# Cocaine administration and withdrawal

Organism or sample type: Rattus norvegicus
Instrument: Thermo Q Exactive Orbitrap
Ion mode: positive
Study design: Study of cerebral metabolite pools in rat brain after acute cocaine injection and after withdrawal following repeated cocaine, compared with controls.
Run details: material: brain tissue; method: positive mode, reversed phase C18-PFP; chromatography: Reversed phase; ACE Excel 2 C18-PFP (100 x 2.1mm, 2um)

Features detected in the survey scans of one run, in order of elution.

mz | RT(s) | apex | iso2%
533.3 | 360 | 5.4e4 | -
536.0 | 360 | 4.1e4 | -
530.0 | 360 | 3.7e4 | -
685.8 | 360 | 3.5e4 | -
574.1 | 360 | 3.3e4 | -
916.9 | 360 | 2.9e4 | -
498.5 | 360 | 2.4e4 | -
531.1 | 360 | 2.3e4 | -
748.1 | 360 | 2.2e4 | -
756.9 | 361 | 3.8e4 | -
537.2 | 361 | 3.3e4 | -
759.1 | 361 | 2.9e4 | -
529.3 | 361 | 2.6e4 | -
282.0 | 361 | 6.1e4 | -
595.4 | 361 | 3.6e4 | -
450.2 | 361 | 3.5e4 | -
391.0 | 361 | 3.4e4 | -
632.9 | 361 | 3.1e4 | -
761.1 | 361 | 2.7e4 | -
661.4 | 361 | 2.5e4 | -
245.1 | 361 | 2.5e4 | -
540.4 | 361 | 2.4e4 | -
662.9 | 361 | 2.3e4 | -
313.8 | 362 | 8.4e4 | -
274.1 | 362 | 7.1e4 | -
300.1 | 362 | 6.5e4 | -
273.0 | 362 | 4.7e4 | -
312.8 | 362 | 4.6e4 | -
538.4 | 362 | 4.4e4 | -
192.1 | 362 | 4.3e4 | -
534.3 | 362 | 4.1e4 | -
302.8 | 362 | 3.9e4 | -
424.4 | 362 | 3.8e4 | -
317.8 | 362 | 3.3e4 | -
566.1 | 362 | 3.2e4 | -
422.1 | 362 | 3.0e4 | -
354.8 | 362 | 3.0e4 | -
664.2 | 362 | 2.8e4 | -
290.9 | 362 | 2.8e4 | -
318.9 | 362 | 2.8e4 | -
308.9 | 362 | 2.7e4 | -
760.2 | 362 | 2.5e4 | -
579.2 | 362 | 2.4e4 | -
613.4 | 362 | 2.3e4 | -
382.6 | 362 | 2.3e4 | -
430.7 | 362 | 2.3e4 | -
389.1 | 362 | 2.2e4 | -
881.6 | 362 | 2.1e4 | -
436.5 | 362 | 2.1e4 | -
637.7 | 362 | 2.1e4 | -
326.1 | 362 | 1.0e5 | -
271.0 | 362 | 5.2e4 | -
242.9 | 362 | 5.0e4 | -
260.8 | 362 | 4.8e4 | -
287.1 | 362 | 4.8e4 | -
312.2 | 362 | 3.5e4 | -
358.5 | 362 | 3.2e4 | -
316.8 | 362 | 3.1e4 | -
422.4 | 362 | 2.8e4 | -
568.4 | 362 | 2.8e4 | -
179.1 | 362 | 2.8e4 | -
442.6 | 362 | 2.7e4 | -
270.0 | 362 | 2.7e4 | -
567.1 | 362 | 2.3e4 | -
284.6 | 362 | 2.3e4 | -
564.9 | 362 | 2.1e4 | -
314.6 | 362 | 9.1e4 | -
262.8 | 362 | 7.5e4 | -
251.1 | 362 | 6.9e4 | -
256.2 | 362 | 5.2e4 | -
191.2 | 362 | 4.3e4 | -
229.0 | 362 | 3.8e4 | -
569.9 | 362 | 3.5e4 | -
561.8 | 362 | 3.2e4 | -
299.1 | 362 | 3.2e4 | -
249.0 | 362 | 2.9e4 | -
392.9 | 362 | 2.9e4 | -
563.3 | 362 | 2.9e4 | -
260.1 | 362 | 2.8e4 | -
280.5 | 362 | 2.5e4 | -
642.9 | 362 | 2.4e4 | -
231.0 | 362 | 2.4e4 | -
525.5 | 362 | 2.3e4 | -
549.7 | 362 | 2.2e4 | -
262.0 | 363 | 3.8e4 | -
356.8 | 363 | 3.1e4 | -
757.9 | 363 | 2.9e4 | -
248.2 | 363 | 2.9e4 | -
915.2 | 363 | 2.9e4 | -
576.1 | 363 | 2.6e4 | -
590.4 | 363 | 2.4e4 | -
467.1 | 363 | 2.3e4 | -
613.7 | 363 | 2.3e4 | -
385.9 | 363 | 2.2e4 | -
305.1 | 363 | 2.1e4 | -
314.1 | 363 | 5.4e4 | -
286.2 | 363 | 3.3e4 | -
385.0 | 363 | 2.7e4 | -
567.8 | 363 | 2.2e4 | -
848.4 | 364 | 2.2e4 | -
